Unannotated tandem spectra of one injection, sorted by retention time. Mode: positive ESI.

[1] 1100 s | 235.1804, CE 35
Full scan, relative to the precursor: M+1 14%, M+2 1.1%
86.0586:100 151.0723:3 166.0574:22 167.0837:2 219.1432:2 220.9897:5

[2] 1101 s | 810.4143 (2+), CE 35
665.7381:7 666.5058:9 680.0621:44 681.0269:10 722.5820:10 723.4920:3 727.7300:3 728.7386:3 736.5797:100 737.5821:13 788.0385:16 793.1918:6 801.7139:15 802.4633:3 994.3958:3 1065.4316:8 1066.3928:3 1164.3971:15 1165.4557:14 1166.5331:5 1221.4517:8 1222.5466:5

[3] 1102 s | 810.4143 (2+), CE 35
308.1751:5 666.0686:18 667.0697:6 680.0866:78 681.1133:18 722.6799:21 727.8921:5 736.3539:79 737.0024:100 737.9506:6 788.2193:29 793.2073:7 801.5394:14 802.1921:41 994.3894:6 1065.4380:10 1066.4523:7 1164.3992:27 1165.5060:17 1166.5127:6 1221.5259:12 1222.5890:9

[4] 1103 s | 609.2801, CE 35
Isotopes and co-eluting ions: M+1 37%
174.0992:5 192.0951:3 195.0771:19 196.1272:8 236.1779:7 237.2615:4 337.3391:3 365.2544:9 366.2910:15 368.2088:10 369.2035:9 397.2108:76 398.2562:100 435.4342:4 436.2878:11 437.2064:10 448.2500:83 449.2682:98 577.2029:9 578.2355:32 592.3491:5 593.3575:3

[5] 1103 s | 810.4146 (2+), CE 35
665.7712:7 666.5212:7 680.0250:49 681.0267:12 722.3820:8 723.0579:7 727.7078:3 736.5682:100 737.5258:22 788.1083:18 789.0954:3 793.6269:5 801.7711:13 802.4947:3 994.5423:3 1065.4480:8 1066.4890:5 1164.4174:18 1165.4113:12 1166.4875:4 1221.5490:8 1222.5779:4

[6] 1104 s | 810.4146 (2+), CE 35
456.2205:3 666.1130:11 666.9478:3 680.0519:44 681.1301:10 722.5552:12 723.6521:3 727.6481:3 736.5632:100 737.5632:24 788.0025:16 788.9916:7 793.5974:6 801.9651:35 994.4346:4 1065.5597:8 1066.4529:4 1164.3947:20 1165.4733:11 1166.4674:4 1221.4662:9 1222.5288:5

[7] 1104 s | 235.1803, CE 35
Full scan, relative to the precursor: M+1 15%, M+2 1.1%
86.0724:100 151.0602:3 166.0872:24 219.1607:3 220.9911:5

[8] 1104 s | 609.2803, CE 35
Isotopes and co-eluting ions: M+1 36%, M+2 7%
174.1431:3 195.0437:18 196.0792:5 224.1182:3 236.1534:10 237.1587:3 337.2355:3 365.2094:7 366.2422:12 368.2161:8 369.2592:11 397.2363:70 398.2228:93 435.4993:4 436.3474:11 437.1710:9 448.1957:70 449.2571:100 561.2410:3 577.2790:10 578.2908:33 592.2646:6

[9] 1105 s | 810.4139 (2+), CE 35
308.2891:3 666.0699:14 666.9256:3 680.0775:52 680.9290:8 722.6635:14 727.6791:3 736.6225:100 737.5515:17 788.1028:16 789.0363:3 793.5544:8 801.3757:3 802.0361:11 994.3518:4 1065.4795:9 1066.4998:4 1164.4673:20 1165.4915:11 1166.5364:4 1221.4836:7 1222.5513:5

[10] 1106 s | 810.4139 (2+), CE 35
666.0267:20 667.0513:8 679.8909:55 680.5375:40 722.4162:14 723.0823:14 736.3874:100 737.0772:95 738.0522:9 787.8137:14 788.5418:17 793.7593:9 801.8127:52 802.5259:12 994.3869:7 1065.3743:12 1066.4021:9 1164.3918:31 1165.4509:20 1166.6108:7 1221.5167:12 1222.5393:7

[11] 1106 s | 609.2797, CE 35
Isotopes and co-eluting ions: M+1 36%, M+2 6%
174.1604:3 192.0879:3 195.0713:22 196.1436:5 236.1839:7 237.1516:3 337.2394:3 365.3013:8 366.2505:14 368.1508:7 369.3696:10 397.2651:70 398.2090:100 435.4548:4 436.2232:13 437.1821:10 448.2300:83 449.2511:98 577.3015:9 578.3605:35 592.2026:5 593.2540:4

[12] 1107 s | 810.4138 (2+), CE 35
666.1000:12 680.0778:48 681.0764:9 722.6387:10 728.0378:3 736.6003:100 737.6063:18 787.7838:8 788.4506:8 789.2014:3 792.7922:4 793.6024:5 801.7706:13 802.4836:3 994.4868:4 1065.4274:8 1066.5140:4 1164.4547:16 1165.4320:13 1166.5607:4 1221.5947:9 1222.6133:4

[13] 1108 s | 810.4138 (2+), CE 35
308.2630:2 665.8766:9 666.5263:7 680.0942:46 681.1553:11 722.5510:11 723.6602:4 728.0656:4 736.5745:100 737.6124:16 788.2924:16 793.1292:5 801.8104:25 802.5890:7 994.3867:3 1065.4111:7 1066.5182:4 1164.4532:18 1165.5171:11 1166.5336:3 1221.4734:7 1222.5042:4

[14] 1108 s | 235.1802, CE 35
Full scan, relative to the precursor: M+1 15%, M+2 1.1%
86.0850:100 151.0529:4 166.0927:25 167.2028:2 219.1802:3 220.9925:5

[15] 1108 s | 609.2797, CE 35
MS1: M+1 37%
195.0501:19 196.1278:4 224.2215:3 236.1202:10 237.2138:3 337.2856:3 365.2279:10 366.2369:13 368.2131:10 369.2358:10 397.2484:68 398.2600:100 434.2281:2 436.2976:10 437.2595:12 448.2321:89 449.2230:93 561.2922:2 577.2476:10 578.2350:38 592.3133:4 593.3165:3

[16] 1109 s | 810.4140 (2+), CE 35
665.8403:9 666.5117:12 679.8084:41 680.5202:50 722.3174:11 722.9860:13 727.6819:6 728.4996:4 736.2856:84 737.1166:100 788.0645:22 789.0162:5 793.1215:9 801.8049:22 994.3794:6 1065.4026:11 1066.4564:8 1164.4897:26 1165.5439:16 1166.5454:5 1221.6041:13 1222.5997:9

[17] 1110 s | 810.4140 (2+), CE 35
666.0965:13 667.0547:4 680.0842:52 681.1800:10 722.5890:14 723.6150:3 736.5757:100 737.4351:19 738.1084:7 787.8652:11 788.6706:9 793.6949:6 801.7982:29 802.4772:5 994.4141:5 1065.4207:7 1066.5212:5 1164.5017:20 1165.4788:11 1166.4949:4 1221.5215:7 1222.5054:5

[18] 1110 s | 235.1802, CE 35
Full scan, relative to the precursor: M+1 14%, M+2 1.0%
86.0302:100 87.0637:6 151.1092:3 166.0489:23 167.0838:2 219.0884:3 221.0039:5

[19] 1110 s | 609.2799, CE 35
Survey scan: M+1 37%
195.1853:17 196.1757:5 224.2128:3 236.1662:7 237.2446:5 337.2241:3 365.3809:10 366.2258:12 368.2340:8 369.1740:12 397.2553:67 398.2239:98 434.1823:2 435.2067:3 436.1996:10 437.2889:11 448.2195:68 449.2461:100 577.4037:11 578.3364:31 592.2709:4 593.2339:3

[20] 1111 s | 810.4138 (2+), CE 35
666.1197:12 680.0794:49 681.0618:10 722.6544:14 723.6407:4 727.6949:3 736.5937:100 737.5005:20 788.0766:16 789.1158:3 793.0925:4 793.9380:4 801.7569:13 994.3915:5 995.4134:3 1065.4415:8 1066.4553:5 1164.4268:19 1165.5236:13 1166.5328:4 1221.4630:8 1222.4896:5

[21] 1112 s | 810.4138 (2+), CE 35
665.8608:9 666.5505:7 679.7761:27 680.5069:29 681.4415:4 722.6309:9 736.5728:100 737.5103:21 788.0849:17 789.1049:4 793.2108:5 794.0211:4 801.8127:22 802.4562:10 994.4446:3 1065.4440:7 1066.5195:4 1164.4486:20 1165.5204:11 1166.4437:4 1221.5505:8 1222.5142:4

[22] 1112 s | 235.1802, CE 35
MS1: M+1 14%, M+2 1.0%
86.0278:100 87.0377:6 151.0522:4 166.0442:23 167.1194:2 218.9918:3 221.0824:5

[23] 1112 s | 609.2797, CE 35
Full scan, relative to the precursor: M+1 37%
195.0836:18 196.1149:6 236.1447:7 237.1726:3 354.2283:3 365.2573:10 366.2896:12 368.2438:6 369.2346:12 397.2664:66 398.2265:100 414.3200:3 434.3926:3 435.1559:3 436.1835:10 437.2313:12 448.2151:73 449.2042:99 577.2148:6 578.2524:39 592.1183:7 593.2613:4

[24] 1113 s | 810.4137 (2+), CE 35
666.0552:13 667.0340:3 679.8497:23 680.4786:27 681.4942:4 722.3583:9 723.2159:8 727.9525:4 736.5569:100 737.5292:21 788.0565:17 789.0419:5 793.2178:7 801.7403:14 994.3133:4 1065.3904:10 1066.4601:5 1164.5516:19 1165.5359:12 1166.5703:3 1221.4962:8 1222.6515:8

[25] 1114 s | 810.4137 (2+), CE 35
666.0682:18 680.0798:90 681.1052:15 722.3531:14 723.1157:12 727.6822:7 736.2910:100 736.9335:87 737.5951:38 787.8368:19 788.5946:20 793.1585:8 794.0212:7 801.7648:41 802.4687:16 1065.4487:16 1066.4108:7 1164.4380:34 1165.4912:22 1166.4730:7 1221.4995:16 1222.6016:9

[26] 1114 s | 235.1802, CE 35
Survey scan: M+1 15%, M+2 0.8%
86.0583:100 87.0476:6 151.0836:5 166.1048:25 167.1436:2 219.1322:3 221.0939:4

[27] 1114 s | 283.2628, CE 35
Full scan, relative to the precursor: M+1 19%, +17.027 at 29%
83.1136:3 93.1084:4 95.0609:20 97.0844:6 107.1477:3 109.1337:20 110.9872:4 121.1207:13 137.1832:6 149.1325:15 151.1278:8 155.1102:4 163.1378:8 165.1675:6 169.0303:5 177.1934:6 237.0766:4 239.1057:3 241.1130:4 247.2032:42 265.1877:100 267.0628:9

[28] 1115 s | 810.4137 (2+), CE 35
665.8316:8 666.5035:9 679.8398:33 680.4559:19 681.1368:10 722.4634:9 723.1379:8 736.6254:100 737.5974:19 787.8342:10 788.5905:11 793.0795:5 793.9456:4 801.5519:5 802.2167:10 994.3791:4 1065.4645:9 1066.5128:5 1164.4456:18 1165.4836:12 1221.4106:7 1222.5291:4

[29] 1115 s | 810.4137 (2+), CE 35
665.8199:8 666.4714:8 679.7988:27 680.5281:30 722.6489:12 723.6135:3 736.5987:100 737.6566:24 787.8049:9 788.4059:7 789.1104:6 793.5705:7 801.9259:34 994.3694:4 1065.3944:7 1066.4412:5 1164.5024:18 1165.5010:13 1166.5317:5 1221.5408:9 1222.4886:4 1223.4482:3

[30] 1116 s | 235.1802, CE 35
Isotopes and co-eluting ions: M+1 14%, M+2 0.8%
86.0741:100 87.1038:5 151.0648:3 166.1121:24 219.1098:2 220.9336:5

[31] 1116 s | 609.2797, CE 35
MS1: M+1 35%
174.0802:3 195.0427:19 196.1134:6 224.0819:3 236.1395:9 237.1250:3 337.2380:3 365.1974:9 366.2762:15 368.3691:8 369.2037:8 397.2402:75 398.2451:100 435.3406:4 436.2284:12 437.2831:14 448.2592:83 449.2350:90 577.4065:13 578.3897:33 592.2763:4 593.2584:3

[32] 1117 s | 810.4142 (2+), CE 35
666.1162:14 667.1401:4 680.0770:50 680.9157:8 681.5267:3 722.6098:13 728.2848:5 736.5891:100 737.5311:18 788.0690:16 789.1767:4 793.4201:3 794.1080:5 801.7860:12 994.3947:4 1065.4741:9 1066.4709:4 1164.4563:18 1165.5457:11 1166.5022:4 1221.5417:8 1222.5144:6

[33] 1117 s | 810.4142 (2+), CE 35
666.0732:16 666.9894:4 680.0596:73 681.0626:15 722.6483:20 723.5468:4 736.3167:74 737.0728:100 787.8521:14 788.5759:14 793.0024:4 794.2693:7 801.7657:44 802.5941:11 994.4144:6 1065.3813:10 1066.4537:8 1164.4469:26 1165.4066:19 1166.4392:6 1221.4539:11 1222.5492:8

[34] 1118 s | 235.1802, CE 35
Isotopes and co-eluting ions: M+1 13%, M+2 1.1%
86.0393:100 87.0590:6 151.1135:5 166.0466:23 167.1490:3 221.0988:5

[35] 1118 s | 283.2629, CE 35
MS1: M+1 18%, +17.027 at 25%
83.1045:2 95.1161:21 97.0375:4 99.0828:3 121.0965:10 123.1086:7 134.1666:2 137.0825:6 149.1592:17 151.1279:8 155.0735:5 165.0878:8 169.1646:5 177.0890:7 183.0594:3 237.0590:5 241.0881:3 247.2329:48 253.0425:3 265.1288:100 267.0752:7

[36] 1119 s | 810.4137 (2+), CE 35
308.1506:4 666.1635:12 680.0578:51 681.1247:9 722.6204:14 727.6857:4 736.5969:100 737.5853:15 788.0955:16 789.1018:3 792.6943:3 793.5327:7 801.7515:15 802.4297:4 994.4627:4 1065.4584:8 1066.4561:5 1164.4268:19 1165.5288:11 1166.5305:3 1221.4696:7 1222.4198:4

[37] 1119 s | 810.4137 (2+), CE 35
666.1371:18 679.8293:41 680.5074:48 681.5596:8 722.3581:9 723.0906:12 728.1216:5 736.3077:87 737.0330:100 738.1005:8 788.1350:25 793.1886:8 794.0268:7 801.8173:41 802.5148:12 994.3564:7 1065.3976:14 1066.4028:7 1164.4822:35 1165.5432:18 1221.5079:13 1222.5125:8

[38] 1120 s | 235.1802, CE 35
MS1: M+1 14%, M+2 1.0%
86.0204:100 87.0628:7 151.0278:4 166.0556:23 167.1352:2 219.0872:3 221.0853:5

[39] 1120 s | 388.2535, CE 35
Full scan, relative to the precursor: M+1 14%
371.1419:100

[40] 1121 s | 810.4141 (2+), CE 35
665.8459:8 666.6030:8 679.8082:29 680.5518:34 722.3528:8 723.1436:9 727.7631:5 736.5635:100 737.5099:23 787.8853:10 788.5138:8 792.7024:3 793.6193:7 801.8098:19 994.5840:5 1065.4730:7 1066.5641:5 1164.4514:18 1165.4692:13 1166.4758:6 1221.5488:8 1222.6263:5

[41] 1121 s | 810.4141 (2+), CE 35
666.1098:12 680.1148:50 681.0997:12 722.6339:12 723.4820:4 728.1009:3 736.6282:100 737.5881:18 787.8594:8 788.5428:14 793.0644:4 794.0767:5 801.8014:26 802.5543:7 994.3862:4 1065.4565:10 1066.4841:4 1164.4767:19 1165.5260:11 1166.5112:3 1221.5088:9 1222.5181:5

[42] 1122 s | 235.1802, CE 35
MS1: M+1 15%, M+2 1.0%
86.0615:100 87.0304:6 151.1068:3 166.0990:23 219.1630:3 220.9795:5

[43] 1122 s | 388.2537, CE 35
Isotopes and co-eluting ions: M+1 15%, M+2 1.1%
371.1671:100

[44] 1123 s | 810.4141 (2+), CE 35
308.2379:3 666.0308:13 667.0815:4 680.0345:50 681.0020:11 722.6356:13 723.5618:3 727.6562:4 736.5544:100 737.5437:20 788.0952:14 793.4844:5 801.3932:4 802.0415:10 994.3943:4 1065.4192:8 1066.4803:4 1164.4722:20 1165.4933:11 1166.5692:3 1221.4833:9 1222.5337:5

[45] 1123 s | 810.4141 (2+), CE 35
666.0822:18 667.0469:5 680.0777:80 681.0850:23 722.4199:13 723.0428:11 727.8984:5 736.4094:100 737.1275:100 788.1358:24 789.0468:6 793.1662:6 801.7812:38 802.5311:15 994.4211:7 1065.4623:15 1066.5066:8 1164.4631:34 1165.4888:20 1166.5502:8 1221.5275:14 1222.5366:8

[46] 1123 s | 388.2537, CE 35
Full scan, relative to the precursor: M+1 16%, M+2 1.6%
371.1856:100 372.2506:6

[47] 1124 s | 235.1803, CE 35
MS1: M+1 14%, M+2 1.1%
86.0790:60 87.0821:19 151.0769:12 166.0986:100 221.0754:4

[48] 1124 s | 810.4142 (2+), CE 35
665.8522:8 666.5124:6 680.0890:55 680.8847:7 722.3998:12 723.1432:7 727.6848:5 736.5256:100 737.5467:24 787.8178:8 788.5815:6 793.1315:5 793.8594:4 801.7310:15 802.4026:5 994.3890:5 1065.4033:10 1066.4771:5 1164.4221:21 1165.4421:13 1166.5060:5 1221.5859:8

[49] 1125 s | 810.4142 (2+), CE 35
665.8019:9 666.4603:12 680.0783:83 681.0240:20 722.5969:18 736.4122:100 737.0623:88 738.1079:9 787.7826:15 788.6313:19 793.0689:8 794.0770:6 801.8001:43 802.5867:11 994.3931:6 1065.4463:13 1066.4725:7 1164.4661:34 1165.4592:16 1166.5632:6 1221.4561:12 1222.4510:8

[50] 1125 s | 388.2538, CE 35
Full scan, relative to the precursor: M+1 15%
371.1734:100 372.2876:4

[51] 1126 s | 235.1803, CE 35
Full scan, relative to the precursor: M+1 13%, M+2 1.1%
86.0896:44 87.0771:21 151.0979:13 166.0970:100 221.0716:3

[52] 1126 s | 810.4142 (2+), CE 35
666.0756:21 680.1113:79 681.1483:13 722.4183:14 723.2100:10 727.8378:5 736.3863:100 737.0734:77 737.9965:7 787.9061:12 788.5900:13 793.2800:10 801.4211:5 802.0518:19 994.3953:6 1065.4648:14 1066.5337:5 1164.4189:29 1165.5142:17 1166.5830:6 1221.4778:9 1222.5895:10

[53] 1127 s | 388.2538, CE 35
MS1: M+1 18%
371.1125:100 372.1870:8

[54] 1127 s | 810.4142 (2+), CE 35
308.2415:3 666.0910:13 666.9904:4 680.0489:54 681.0344:12 722.6141:13 727.9755:5 736.6199:100 737.5296:24 788.1242:18 789.1786:6 793.4810:5 801.3609:6 802.0407:30 995.4202:3 1065.4370:10 1066.4493:5 1164.4761:20 1165.5171:13 1166.5393:4 1221.4890:8 1222.5150:6

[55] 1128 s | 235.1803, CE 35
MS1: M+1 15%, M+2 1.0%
86.0453:51 87.0792:21 151.0561:11 166.0328:100 221.0828:3

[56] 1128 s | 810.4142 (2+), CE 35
665.7903:14 666.4780:11 680.0784:88 681.0200:20 722.3540:13 723.1611:13 736.3467:100 736.9522:72 737.5836:36 787.8435:16 788.6602:16 793.0865:11 794.0181:8 801.7216:27 994.4470:6 1065.3850:13 1066.4482:9 1164.4697:35 1165.5355:14 1166.5312:8 1221.4883:14 1222.5778:10

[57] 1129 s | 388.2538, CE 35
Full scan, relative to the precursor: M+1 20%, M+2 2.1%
371.1355:100 372.1859:4

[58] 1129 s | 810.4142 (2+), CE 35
666.0820:11 680.1088:42 680.9234:7 722.6779:11 723.6387:3 736.0790:7 736.7684:100 738.0609:5 788.1056:12 789.0239:4 793.4054:3 794.1344:4 801.3805:4 802.0345:20 994.4184:3 1065.4515:8 1066.4519:4 1164.4519:17 1165.5228:9 1166.5946:3 1221.4882:6 1222.5374:4

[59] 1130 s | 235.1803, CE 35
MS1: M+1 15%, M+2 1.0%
86.0567:52 87.0665:22 151.1005:12 166.0832:100 221.1244:4

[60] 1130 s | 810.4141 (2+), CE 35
308.3289:5 666.0991:21 666.9824:6 679.7874:45 680.5228:44 722.2849:7 723.0479:9 736.3475:100 737.1494:87 787.8150:13 788.5007:14 793.1108:11 794.0661:6 801.7854:20 994.3527:8 1065.4656:14 1066.4526:7 1164.4316:30 1165.4633:18 1166.4856:7 1221.5151:11 1222.4988:7

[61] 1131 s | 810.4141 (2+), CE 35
666.1153:22 680.0825:78 680.9185:13 681.5869:5 722.6816:22 723.6635:5 736.3616:93 737.0698:100 738.1505:9 788.1454:28 789.1217:6 793.2529:7 794.0051:7 801.9090:47 994.4509:8 1065.3782:14 1066.4407:9 1164.4319:30 1165.5403:20 1166.5640:6 1221.4666:11 1222.5098:9

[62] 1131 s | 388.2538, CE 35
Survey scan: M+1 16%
369.0300:3 371.1947:100 372.2533:6

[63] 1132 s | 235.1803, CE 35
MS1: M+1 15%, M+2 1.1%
86.0688:50 87.0705:22 151.0588:14 166.0729:100 221.1667:3

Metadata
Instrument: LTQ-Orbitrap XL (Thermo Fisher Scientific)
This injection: blank injection
Study: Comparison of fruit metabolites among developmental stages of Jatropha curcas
